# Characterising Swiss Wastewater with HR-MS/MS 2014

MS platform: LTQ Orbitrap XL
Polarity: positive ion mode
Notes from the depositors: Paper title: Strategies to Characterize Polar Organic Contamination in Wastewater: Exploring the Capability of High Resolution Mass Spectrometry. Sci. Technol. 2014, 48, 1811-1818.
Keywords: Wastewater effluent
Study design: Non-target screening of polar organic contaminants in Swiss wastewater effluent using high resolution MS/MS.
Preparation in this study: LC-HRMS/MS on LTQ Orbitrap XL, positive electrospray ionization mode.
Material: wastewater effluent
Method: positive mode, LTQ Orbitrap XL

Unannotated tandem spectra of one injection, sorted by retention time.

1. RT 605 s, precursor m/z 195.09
88.983[7]
106.896[5]
108.917[5]
120.982[10]
123.041[4]
133.011[11]
134.942[19]
137.962[39]
139.029[6]
149.021[41]
153.063[11]
159.108[5]
164.987[10]
167.010[17]
177.033[100]

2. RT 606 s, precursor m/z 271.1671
185.013[7]
195.051[3]
199.100[6]
203.076[4]
208.916[5]
212.951[19]
217.060[3]
227.119[25]
228.937[8]
230.951[10]
237.113[10]
240.015[5]
244.953[17]
255.024[100]
256.323[4]
258.026[9]

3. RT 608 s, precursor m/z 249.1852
105.070[8]
107.085[11]
119.085[32]
121.101[27]
131.085[7]
133.101[76]
135.080[8]
135.117[16]
137.096[7]
145.101[9]
147.117[52]
149.132[8]
151.112[6]
157.101[9]
159.117[6]
161.096[100]
161.132[69]
163.112[9]
165.127[6]
167.107[11]
171.103[18]
171.117[9]
173.132[13]
175.112[32]
175.148[6]
179.107[6]
187.148[9]
189.127[15]
189.164[61]
191.143[21]
193.122[6]
203.143[7]
207.174[7]
213.164[12]
231.174[68]
249.184[8]

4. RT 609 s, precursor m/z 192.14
97.927[3]
115.950[3]
118.846[15]
136.015[5]
155.977[12]
159.994[3]
173.962[100]
174.911[5]

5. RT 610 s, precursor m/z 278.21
150.886[6]
153.153[4]
175.120[6]
176.012[5]
187.025[7]
189.156[4]
196.078[4]
196.877[4]
198.121[3]
200.050[10]
200.903[47]
203.785[18]
206.233[4]
207.165[5]
210.058[5]
215.037[4]
216.056[3]
218.215[4]
221.984[9]
232.121[61]
234.261[8]
234.900[4]
236.047[20]
242.120[21]
243.011[20]
245.981[97]
249.051[5]
250.178[24]
260.050[100]
261.046[46]
263.228[6]

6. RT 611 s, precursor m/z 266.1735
159.027[3]
190.177[5]
195.008[4]
197.966[4]
205.091[3]
208.031[5]
210.843[4]
222.074[10]
225.849[8]
232.950[23]
236.072[3]
239.930[22]
250.115[100]
251.037[54]
253.071[13]

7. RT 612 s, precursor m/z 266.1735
115.907[3]
183.053[5]
187.173[4]
197.103[4]
205.162[7]
205.968[4]
212.053[6]
213.047[4]
215.137[3]
222.062[5]
223.122[7]
224.009[7]
225.952[9]
232.004[4]
233.065[44]
235.949[9]
240.121[11]
250.051[100]
250.960[91]
251.767[3]
253.065[7]

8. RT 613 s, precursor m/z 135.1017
79.083[4]
89.862[26]
92.932[47]
106.963[100]

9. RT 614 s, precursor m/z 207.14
71.886[6]
88.880[10]
94.944[5]
107.036[6]
108.992[6]
116.912[6]
119.082[6]
120.984[6]
123.108[16]
125.123[3]
128.904[14]
130.954[24]
131.953[5]
132.926[30]
135.123[8]
137.051[10]
144.925[8]
146.927[47]
147.955[4]
148.966[11]
150.930[33]
160.997[29]
162.051[4]
163.085[4]
164.917[25]
174.906[100]
179.009[34]
188.995[96]
191.907[19]

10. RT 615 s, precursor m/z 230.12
70.990[3]
80.952[5]
83.869[6]
85.870[12]
97.936[9]
100.009[15]
116.925[4]
118.937[22]
124.022[5]
126.064[7]
130.987[6]
132.985[3]
137.878[23]
142.879[5]
144.974[100]
145.955[4]
152.004[4]
156.944[6]
159.109[3]
166.979[3]
171.039[4]
173.935[59]
177.002[8]
183.032[3]
183.963[11]
184.913[79]
186.122[4]
187.039[17]
188.000[26]
192.963[3]
194.989[27]
197.893[5]
202.041[11]
212.018[50]
212.947[40]
214.982[5]

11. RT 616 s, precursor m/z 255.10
143.036[5]
147.005[4]
155.980[3]
167.073[4]
168.857[4]
170.979[3]
173.128[4]
179.064[4]
180.937[4]
182.846[4]
185.045[7]
186.848[3]
191.147[5]
194.946[30]
197.047[9]
199.040[18]
208.967[28]
209.970[7]
211.106[11]
213.026[18]
219.059[11]
223.029[13]
227.031[13]
236.964[100]
238.030[22]
240.052[9]

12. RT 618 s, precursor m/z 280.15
171.103[6]
172.106[16]
217.122[3]
247.074[11]
248.078[100]

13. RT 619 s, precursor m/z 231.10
119.963[4]
138.005[4]
138.882[10]
142.893[3]
144.955[6]
146.099[7]
146.881[6]
148.973[3]
156.905[4]
160.923[16]
171.090[15]
174.971[17]
184.981[100]
185.995[11]
186.965[10]
189.024[14]
199.043[4]
202.959[16]
212.974[58]
213.948[13]

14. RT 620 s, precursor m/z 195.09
88.931[13]
93.104[5]
96.958[4]
106.959[7]
120.968[6]
125.151[4]
132.903[14]
134.941[30]
135.971[4]
137.914[61]
138.961[11]
148.970[53]
151.019[4]
152.959[13]
159.013[8]
163.129[5]
165.057[3]
166.976[16]
176.928[100]
178.049[5]
180.057[10]

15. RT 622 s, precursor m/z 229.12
109.936[3]
133.074[3]
148.048[4]
151.073[5]
152.011[4]
154.894[3]
168.950[6]
170.035[3]
171.029[4]
172.942[6]
174.917[4]
175.952[69]
177.063[3]
182.908[19]
184.921[7]
186.916[9]
192.989[5]
194.032[100]
196.964[9]
200.977[14]
211.009[86]
211.963[68]

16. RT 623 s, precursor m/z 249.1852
105.070[8]
107.085[12]
109.101[6]
119.085[30]
121.064[6]
121.101[23]
123.080[8]
131.085[8]
133.101[66]
135.117[12]
137.096[6]
143.085[6]
145.101[10]
147.117[39]
149.097[6]
149.133[6]
151.112[7]
157.101[10]
161.096[100]
161.132[81]
163.112[10]
165.127[11]
171.102[9]
171.117[10]
173.132[15]
175.112[32]
175.149[10]
187.148[10]
189.127[17]
189.164[47]
191.143[19]
193.121[6]
203.143[11]
213.164[12]
231.174[72]
249.184[8]

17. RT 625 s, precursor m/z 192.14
97.919[3]
118.919[14]
155.968[13]
159.986[3]
174.050[100]
174.875[4]

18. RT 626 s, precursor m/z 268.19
115.893[7]
147.149[6]
148.880[3]
163.138[4]
175.025[5]
190.219[5]
191.057[5]
194.131[8]
204.968[4]
207.930[8]
211.020[3]
211.991[14]
218.084[4]
222.072[5]
223.137[4]
223.906[4]
225.201[4]
226.211[14]
232.980[47]
235.926[21]
237.919[6]
240.143[19]
250.050[100]
251.080[80]
252.886[8]

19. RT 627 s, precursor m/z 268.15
115.916[9]
144.068[5]
152.928[4]
162.965[3]
169.105[8]
170.080[4]
174.962[7]
188.020[6]
190.950[8]
192.090[3]
193.944[7]
201.056[4]
204.902[6]
208.028[13]
212.082[12]
222.189[12]
224.123[4]
226.137[15]
231.040[3]
232.291[7]
232.999[25]
234.929[3]
235.960[10]
239.019[5]
240.063[16]
250.098[100]
250.976[86]
252.962[12]

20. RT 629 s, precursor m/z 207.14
72.986[10]
88.990[8]
101.012[3]
104.877[4]
106.922[6]
109.039[8]
110.917[5]
117.090[4]
118.889[7]
123.031[12]
125.082[5]
128.928[12]
130.944[26]
132.065[4]
133.026[24]
135.127[7]
137.010[10]
142.946[4]
145.098[7]
147.027[38]
148.948[15]
150.964[31]
160.986[36]
162.050[7]
163.052[7]
164.894[32]
171.060[4]
174.859[55]
179.053[15]
189.048[100]
191.931[17]

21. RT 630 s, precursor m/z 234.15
173.939[5]
177.938[58]
187.969[100]
192.067[7]
206.001[4]
215.952[18]
217.015[55]

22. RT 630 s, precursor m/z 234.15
156.088[5]
157.096[13]
158.072[12]
158.103[7]
173.091[40]
178.079[11]
188.115[100]

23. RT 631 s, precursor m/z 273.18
159.055[4]
171.001[4]
181.066[4]
189.064[7]
194.999[5]
199.026[6]
201.098[3]
209.064[5]
211.120[5]
212.931[12]
214.925[3]
226.974[25]
229.025[6]
231.098[6]
237.097[8]
241.168[6]
244.991[7]
254.995[100]
257.976[12]

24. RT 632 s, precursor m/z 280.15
186.009[3]
192.035[4]
211.931[3]
217.015[35]
220.037[6]
224.071[7]
234.129[12]
236.160[5]
238.022[8]
244.919[17]
247.023[11]
247.994[100]
252.089[11]
261.970[53]
263.056[47]

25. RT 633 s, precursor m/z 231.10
98.046[10]
98.935[7]
102.909[3]
116.968[4]
118.979[4]
119.995[4]
127.131[3]
137.913[7]
138.947[9]
145.019[3]
145.965[15]
146.930[4]
160.960[5]
170.968[18]
173.068[9]
174.932[10]
177.995[3]
184.996[100]
186.036[10]
186.996[13]
188.950[21]
194.991[7]
196.056[8]
198.936[7]
202.981[19]
212.988[84]
213.915[20]
216.124[6]

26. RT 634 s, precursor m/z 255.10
134.886[3]
137.917[10]
146.907[3]
148.907[6]
158.031[5]
159.936[4]
161.126[4]
167.016[3]
169.152[6]
172.102[4]
181.013[7]
182.890[5]
185.019[7]
189.047[3]
195.127[16]
197.045[3]
198.932[22]
201.066[5]
208.923[20]
210.998[21]
212.171[6]
212.867[22]
219.168[8]
223.028[15]
227.065[27]
236.905[100]
237.906[13]
240.010[11]

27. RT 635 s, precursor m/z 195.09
88.964[6]
106.966[5]
110.847[7]
120.981[3]
133.004[9]
134.836[15]
137.879[37]
139.042[5]
148.965[45]
150.842[4]
152.936[7]
159.050[3]
162.970[7]
165.966[3]
167.041[16]
176.945[100]
178.018[4]

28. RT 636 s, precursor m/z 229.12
120.891[5]
123.050[4]
124.948[4]
142.917[6]
145.079[5]
146.932[7]
151.127[6]
154.947[6]
157.109[7]
158.998[7]
161.011[6]
166.905[8]
168.971[5]
171.048[11]
172.989[19]
176.073[9]
179.140[7]
183.056[32]
185.029[17]
185.899[5]
186.945[33]
193.087[7]
194.036[18]
195.960[4]
196.964[34]
197.851[5]
199.108[15]
200.916[34]
210.971[100]
212.024[38]
214.126[7]

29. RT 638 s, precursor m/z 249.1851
118.929[3]
132.972[8]
146.914[5]
160.974[3]
166.938[8]
172.946[10]
175.043[59]
187.005[10]
189.003[39]
190.990[11]
192.978[16]
203.019[13]
204.985[4]
207.007[8]
213.007[5]
231.015[100]

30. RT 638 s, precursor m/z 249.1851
93.070[10]
105.069[12]
107.085[30]
109.101[13]
119.085[61]
121.064[11]
121.101[59]
123.080[17]
123.116[27]
131.085[14]
133.101[71]
135.080[18]
135.116[28]
137.096[10]
145.101[35]
147.117[88]
149.132[59]
151.111[10]
159.117[24]
161.096[39]
161.132[29]
163.148[14]
165.127[19]
171.116[18]
173.132[44]
175.111[18]
175.148[62]
177.127[20]
187.148[39]
188.156[13]
189.127[64]
189.164[100]
191.143[28]
207.174[19]
231.174[35]
249.185[18]

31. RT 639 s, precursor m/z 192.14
115.928[5]
118.912[11]
155.979[14]
174.025[100]
174.919[4]

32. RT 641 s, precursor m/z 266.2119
178.954[3]
180.067[5]
183.140[10]
189.066[5]
191.080[7]
197.972[4]
205.073[13]
208.036[8]
212.136[8]
222.038[6]
224.231[5]
224.953[9]
226.104[10]
230.999[8]
232.872[45]
236.115[7]
237.050[3]
240.005[20]
241.056[7]
249.991[53]
251.001[100]
252.941[9]

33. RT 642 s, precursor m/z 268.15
116.018[4]
184.189[3]
190.205[4]
190.988[4]
196.021[3]
210.040[3]
212.117[3]
215.099[3]
222.073[5]
224.015[8]
226.069[7]
232.218[4]
232.954[26]
236.088[6]
239.920[4]
249.961[53]
250.941[100]
252.836[10]

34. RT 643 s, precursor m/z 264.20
145.924[4]
157.929[3]
176.096[10]
179.007[7]
180.154[4]
190.037[5]
190.833[4]
193.038[4]
199.064[11]
200.067[26]
203.870[8]
208.019[18]
213.231[5]
218.127[31]
219.071[6]
220.007[8]
222.004[22]
228.105[16]
229.018[9]
232.036[17]
235.070[3]
236.008[21]
246.024[100]
246.974[20]
249.058[6]

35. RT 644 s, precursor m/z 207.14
71.969[7]
72.917[17]
88.890[16]
104.962[4]
108.992[5]
116.959[8]
118.963[9]
121.047[6]
123.089[3]
129.111[11]
130.934[32]
131.980[4]
132.908[33]
134.993[8]
137.005[7]
144.920[11]
147.058[18]
149.021[17]
150.873[100]
160.904[37]
163.106[6]
164.901[27]
174.808[12]
176.941[15]
178.983[27]
189.005[94]
190.005[3]
190.976[6]
192.069[12]

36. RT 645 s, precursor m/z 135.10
89.007[15]
90.000[5]
92.991[38]
98.917[5]
102.922[22]
106.982[100]
116.950[25]

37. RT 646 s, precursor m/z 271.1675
121.020[5]
157.122[3]
167.081[5]
170.912[5]
172.953[6]
185.128[6]
187.004[3]
188.958[16]
197.072[8]
199.030[6]
203.084[6]
208.970[8]
213.037[16]
214.945[6]
217.092[5]
227.016[36]
229.050[6]
230.961[14]
237.121[6]
240.916[3]
245.023[12]
255.003[100]
256.077[8]
258.102[5]

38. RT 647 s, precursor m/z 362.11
275.938[42]
315.984[100]
317.988[4]
327.156[6]
344.004[30]
345.065[13]

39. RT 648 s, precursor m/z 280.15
91.061[5]
121.070[31]
142.942[26]
169.956[4]
184.066[3]
194.997[3]
200.017[3]
202.009[6]
205.880[6]
208.190[6]
211.996[4]
220.014[17]
223.029[4]
224.034[15]
234.061[17]
235.125[6]
236.132[8]
238.034[17]
243.916[6]
244.985[29]
248.109[62]
248.970[4]
251.999[19]
262.057[100]
263.011[42]
265.051[5]

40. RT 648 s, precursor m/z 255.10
181.018[4]
195.144[11]
199.017[8]
208.909[15]
211.006[7]
212.897[15]
218.995[7]
223.142[5]
227.123[12]
237.023[100]
238.051[6]
240.009[7]
